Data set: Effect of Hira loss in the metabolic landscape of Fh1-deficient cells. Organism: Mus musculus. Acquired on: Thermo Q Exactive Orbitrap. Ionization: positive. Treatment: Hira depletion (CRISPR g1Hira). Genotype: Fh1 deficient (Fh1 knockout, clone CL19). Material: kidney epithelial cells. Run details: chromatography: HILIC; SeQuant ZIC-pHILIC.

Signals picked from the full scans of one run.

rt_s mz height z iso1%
580 405.171 5.8e5 - -
580 364.702 4.1e5 - -
580 149.077 2.5e5 - -
582 147.091 7.3e5 - -
583 340.153 1.0e6 - -
583 130.059 5.3e5 - -
584 360.159 2.1e6 - -
584 405.208 3.4e5 - -
585 85.048 1.3e6 - -
585 293.145 1.3e6 - -
585 112.039 2.9e5 - -
586 80.049 6.1e5 - -
586 75.031 2.6e5 - -
587 131.047 2.3e6 - -
587 167.101 5.8e5 - -
587 117.091 2.0e5 - -
588 147.086 2.0e6 - -
588 151.048 1.1e6 - -
588 130.058 8.7e5 - -
588 147.124 8.5e5 - -
588 147.091 8.1e5 - -
588 185.032 7.8e5 - -
588 147.056 7.2e5 - -
588 130.035 5.7e5 - -
588 593.414 5.6e5 - -
588 89.540 2.4e5 - -
590 88.076 1.4e6 - -
591 147.097 7.9e5 - -
591 85.052 4.8e5 - -
591 130.032 3.9e5 - -
592 130.066 2.5e5 - -
593 74.097 2.0e6 - -
593 190.118 5.2e5 - -
593 394.188 4.2e5 - -
593 212.129 4.0e5 - -
594 576.192 5.0e5 - -
594 418.052 4.4e5 - -
594 360.149 4.1e5 - -
594 187.127 3.9e5 - -
594 365.105 3.7e5 - -
595 81.045 7.9e5 - -
595 72.044 6.4e5 - -
595 128.070 6.1e5 - -
595 131.081 5.1e5 - -
595 316.126 3.5e5 - -
595 684.201 2.9e5 - -
595 180.102 2.5e5 - -
596 416.055 6.4e5 - -
596 288.143 3.6e5 - -
596 402.128 2.3e5 - -
598 246.181 9.3e5 - -
598 472.264 5.9e5 - -
598 98.984 5.3e5 - -
598 126.055 5.1e5 - -
598 325.126 3.8e5 - -
598 168.044 3.8e5 - -
598 87.055 3.0e5 - -
599 88.076 1.7e6 - -
599 810.131 5.2e5 - -
599 212.060 3.8e5 - -
599 221.138 3.5e5 - -
599 127.086 3.4e5 - -
599 212.125 2.8e5 - -
599 188.175 2.7e5 - -
599 156.138 2.6e5 - -
599 130.159 2.4e5 - -
600 126.102 5.8e5 - -
600 447.690 4.9e5 - -
600 195.122 4.5e5 - -
600 171.061 3.7e5 - -
600 205.143 3.3e5 - -
600 304.161 3.2e5 - -
600 244.118 3.0e5 - -
600 297.159 2.6e5 - -
600 225.123 2.4e5 - -
600 173.092 2.4e5 - -
600 193.133 2.2e5 - -
601 198.124 4.0e5 - -
601 178.058 2.9e5 - -
601 299.161 2.8e5 - -
601 232.117 2.6e5 - -
602 76.039 1.4e6 - -
602 578.273 4.5e5 - -
602 217.107 4.4e5 - -
602 231.123 3.8e5 - -
602 72.081 2.9e5 - -
602 174.992 2.5e5 - -
602 86.071 2.4e5 - -
602 227.139 2.3e5 - -
602 486.279 2.3e5 - -
602 432.279 2.3e5 - -
602 205.037 2.2e5 - -
603 329.173 1.8e6 1 14
603 149.081 6.7e5 - -
603 536.164 5.4e5 - -
603 212.073 4.6e5 - -
603 200.173 2.9e5 - -
603 151.086 2.2e5 - -
603 142.097 2.1e5 - -
605 101.060 4.4e5 - -
605 136.087 3.5e5 - -
605 98.983 3.5e5 - -
605 212.174 3.1e5 - -
605 138.066 2.9e5 - -
605 235.154 2.6e5 - -
605 218.102 2.5e5 - -
605 149.117 2.5e5 - -
605 180.159 2.3e5 - -
605 162.043 2.2e5 - -
606 88.076 1.8e6 - -
606 251.069 1.5e6 - -
606 157.074 6.6e5 - -
606 300.194 5.9e5 - -
606 346.031 5.7e5 - -
606 158.081 5.6e5 - -
606 111.055 5.2e5 - -
606 186.221 4.2e5 - -
606 97.040 3.8e5 - -
606 550.707 3.5e5 - -
606 111.074 3.3e5 - -
606 382.148 2.8e5 - -
606 636.267 2.5e5 - -
606 275.258 2.4e5 - -
606 429.197 2.3e5 - -
607 469.197 2.2e6 - -
607 382.200 2.0e6 - -
607 241.154 1.1e6 - -
607 343.164 9.9e5 - -
607 252.997 8.9e5 - -
607 231.133 7.4e5 - -
607 100.076 5.2e5 - -
607 212.120 3.9e5 - -
607 126.022 3.7e5 - -
607 136.062 3.1e5 - -
608 212.108 1.9e6 - -
608 117.066 1.1e6 - -
608 402.143 1.0e6 - -
608 461.138 8.8e5 - -
608 235.634 8.0e5 - -
608 405.172 7.2e5 - -
608 156.070 4.3e5 - -
608 139.050 4.1e5 - -
608 109.076 4.0e5 - -
608 142.086 4.0e5 - -
608 156.083 3.9e5 - -
608 867.338 3.7e5 - -
608 401.194 3.2e5 - -
608 333.167 2.8e5 - -
608 672.225 2.5e5 - -
608 230.140 2.4e5 - -
609 634.269 1.9e6 1 26
609 381.144 1.7e6 - -
609 195.088 8.4e5 - -
609 81.045 6.6e5 - -
609 339.620 4.9e5 2 25
609 212.176 3.9e5 - -
609 271.143 3.4e5 - -
609 370.233 2.9e5 - -
609 188.958 2.7e5 - -
610 118.061 2.3e6 - -
610 406.202 5.5e5 - -
610 275.103 5.2e5 - -
610 212.064 3.5e5 - -
610 537.165 2.5e5 - -
612 235.080 1.3e6 - -
612 183.078 3.6e5 - -
612 105.794 3.1e5 - -
612 615.260 3.0e5 - -
612 104.069 2.0e5 - -
613 329.148 1.4e6 1 18
613 146.165 1.2e6 - -
613 483.259 3.1e5 - -
613 405.199 2.8e5 - -
614 88.039 2.1e6 - -
614 317.137 1.3e6 - -
614 244.165 7.8e5 - -
614 236.073 4.9e5 - -
614 399.144 4.6e5 - -
614 112.076 3.2e5 - -
614 149.071 2.9e5 - -
614 165.102 2.6e5 - -
615 212.114 7.4e5 - -
615 455.252 6.9e5 - -
615 92.070 5.3e5 - -
615 114.066 5.2e5 - -
615 89.107 3.4e5 - -
616 272.171 1.7e6 - -
616 572.270 5.4e5 - -
616 383.204 3.9e5 - -
616 185.092 2.8e5 - -
616 449.131 2.8e5 - -
616 312.158 2.4e5 - -
617 305.251 5.9e5 - -
617 389.177 3.8e5 - -
617 136.589 2.7e5 - -
617 181.097 2.4e5 - -
619 349.117 1.7e6 1 22
619 168.069 6.1e5 - -
619 72.081 4.4e5 - -
619 130.086 3.7e5 - -
619 180.086 3.4e5 - -
619 130.159 3.1e5 - -
619 333.168 2.7e5 - -
619 611.183 2.6e5 - -
620 637.134 6.0e5 - -
620 161.092 4.2e5 - -
620 212.130 4.1e5 - -
620 244.118 3.9e5 - -
620 331.076 3.7e5 - -
620 245.149 3.4e5 - -
621 227.113 1.9e6 1 8
621 365.206 7.0e5 - -
621 212.117 5.6e5 - -
621 730.265 4.6e5 - -
621 128.082 3.3e5 - -
621 239.148 2.6e5 - -
622 84.044 2.1e6 - -
622 98.983 5.1e5 - -
622 380.173 4.9e5 - -
622 129.102 3.6e5 - -
622 438.201 3.6e5 - -
622 361.171 3.5e5 - -
622 253.179 2.8e5 - -
622 235.154 2.7e5 - -
623 521.173 1.8e6 1 20
623 198.052 9.6e5 - -
623 233.059 6.7e5 - -
623 238.044 4.9e5 - -
623 439.210 4.2e5 - -
623 336.147 3.5e5 - -
623 469.704 3.2e5 - -
623 312.158 2.9e5 - -
623 155.081 2.8e5 - -
624 523.146 8.7e5 - -
624 76.021 5.8e5 - -
624 225.134 4.5e5 - -
624 320.036 4.5e5 - -
624 332.005 4.2e5 - -
624 242.059 3.9e5 - -
624 226.107 3.4e5 - -
624 391.284 3.3e5 - -
624 76.020 2.3e5 - -
625 179.048 1.7e6 - -
625 615.174 1.6e6 1 21
625 77.021 1.5e6 - -
625 333.176 9.7e5 - -
625 542.067 7.0e5 - -
625 329.192 5.3e5 - -
625 148.067 5.1e5 - -
625 366.144 3.3e5 - -
625 99.055 3.1e5 - -
625 170.081 2.4e5 - -
627 149.057 4.9e5 - -
627 73.790 4.1e5 - -
627 245.059 4.0e5 - -
627 162.022 3.3e5 - -
627 438.178 3.3e5 - -
627 530.269 2.9e5 - -
627 198.113 2.8e5 - -
627 290.080 2.5e5 - -
628 136.062 8.6e5 - -
628 394.189 4.6e5 - -
628 428.036 3.7e5 - -
628 280.121 3.5e5 - -
628 344.227 3.1e5 - -
628 291.064 3.0e5 - -
628 212.012 3.0e5 - -
629 473.119 4.3e5 - -
629 130.045 3.2e5 - -
629 221.137 2.4e5 - -
629 419.186 2.3e5 - -
630 130.123 6.1e5 - -
630 212.075 5.4e5 - -
630 422.184 5.3e5 - -
630 89.071 4.3e5 - -
630 212.060 3.6e5 - -
630 138.066 3.4e5 - -
630 175.071 3.1e5 - -
630 421.199 2.9e5 - -
630 276.166 2.9e5 - -
630 131.034 2.5e5 - -
631 246.156 6.2e5 - -
631 501.167 3.8e5 - -
631 125.107 3.5e5 - -
631 587.247 3.4e5 - -
631 86.096 2.3e5 - -
632 666.120 7.0e5 - -
632 116.070 6.0e5 - -
632 219.174 4.7e5 - -
632 186.221 3.8e5 - -
632 388.254 3.4e5 - -
632 353.206 3.2e5 - -
632 199.144 2.8e5 - -
632 391.181 2.8e5 - -
632 414.259 2.8e5 - -
632 151.086 2.5e5 - -
632 428.275 2.4e5 - -
634 187.107 1.1e6 - -
634 157.170 7.5e5 - -
634 215.102 5.6e5 - -
634 196.080 5.3e5 - -
634 391.192 4.8e5 - -
634 100.076 4.1e5 - -
634 637.156 4.1e5 - -
634 151.096 3.7e5 - -
634 346.046 3.7e5 - -
634 286.201 3.3e5 - -
634 170.081 2.9e5 - -
634 232.118 2.8e5 - -
634 331.201 2.8e5 - -
634 164.091 2.7e5 - -
634 145.985 2.6e5 - -
634 170.092 2.3e5 - -
634 374.062 2.3e5 - -
634 190.071 2.1e5 - -
634 200.103 2.1e5 - -
635 139.050 3.7e5 - -
635 253.179 2.4e5 - -
635 206.140 2.4e5 - -
636 387.190 1.0e6 1 28
636 113.071 9.3e5 - -
636 98.984 5.5e5 - -
636 146.081 4.1e5 - -
636 218.149 4.1e5 - -
636 486.280 3.4e5 - -
636 177.054 3.1e5 - -
636 142.097 2.5e5 - -
636 290.072 2.0e5 - -
637 111.117 6.4e5 - -
637 228.123 4.2e5 - -
637 637.134 4.1e5 - -
637 212.067 4.0e5 - -
637 288.144 3.3e5 - -
637 243.137 2.7e5 - -
637 587.749 2.4e5 - -
637 188.092 2.2e5 - -
637 202.180 2.1e5 - -
638 363.186 4.2e5 - -
638 125.090 3.1e5 - -
638 299.161 3.1e5 - -
638 246.079 3.1e5 - -
638 255.058 2.8e5 - -
638 460.195 2.4e5 - -
638 360.047 2.3e5 - -
638 172.110 2.2e5 - -
639 249.108 2.0e6 - -
639 316.161 7.4e5 - -
639 276.195 7.1e5 - -
639 304.113 5.5e5 - -
639 166.086 3.9e5 - -
639 122.081 3.4e5 - -
639 336.180 3.1e5 - -
639 611.184 2.8e5 - -
639 459.247 2.7e5 - -
639 218.102 2.7e5 - -
639 466.146 2.6e5 - -
639 188.958 2.6e5 - -
639 258.153 2.3e5 - -
639 181.097 2.2e5 - -
640 160.097 1.2e6 - -
640 190.107 1.1e6 - -
640 378.150 6.8e5 - -
640 298.096 6.0e5 - -
640 469.070 3.8e5 - -
640 384.221 3.6e5 - -
640 193.133 3.0e5 - -
640 165.102 3.0e5 - -
640 112.076 2.4e5 - -
640 124.059 2.4e5 - -
640 145.133 2.1e5 - -
640 447.690 2.1e5 - -
640 288.225 2.0e5 - -
642 88.076 1.9e6 - -
642 248.160 4.8e5 - -
642 246.133 2.7e5 - -
642 496.156 2.6e5 - -
642 144.085 2.6e5 - -
642 151.032 2.2e5 - -
642 139.087 2.2e5 - -
642 317.154 2.2e5 - -
642 205.037 2.0e5 - -
643 263.087 2.1e6 1 10
643 541.160 1.4e6 1 22
643 365.105 1.0e6 1 26
643 576.192 8.0e5 - -
643 157.097 6.3e5 - -
643 144.065 5.8e5 - -
643 401.247 5.1e5 - -
643 178.122 4.9e5 - -
643 219.097 4.2e5 - -
643 517.217 4.0e5 - -
643 169.097 3.4e5 - -
643 205.143 3.4e5 - -
643 325.112 3.3e5 - -
643 275.103 3.2e5 - -
643 227.139 2.6e5 - -
643 285.069 2.5e5 - -
643 348.028 2.5e5 - -
643 137.115 2.3e5 - -
643 130.159 2.2e5 - -
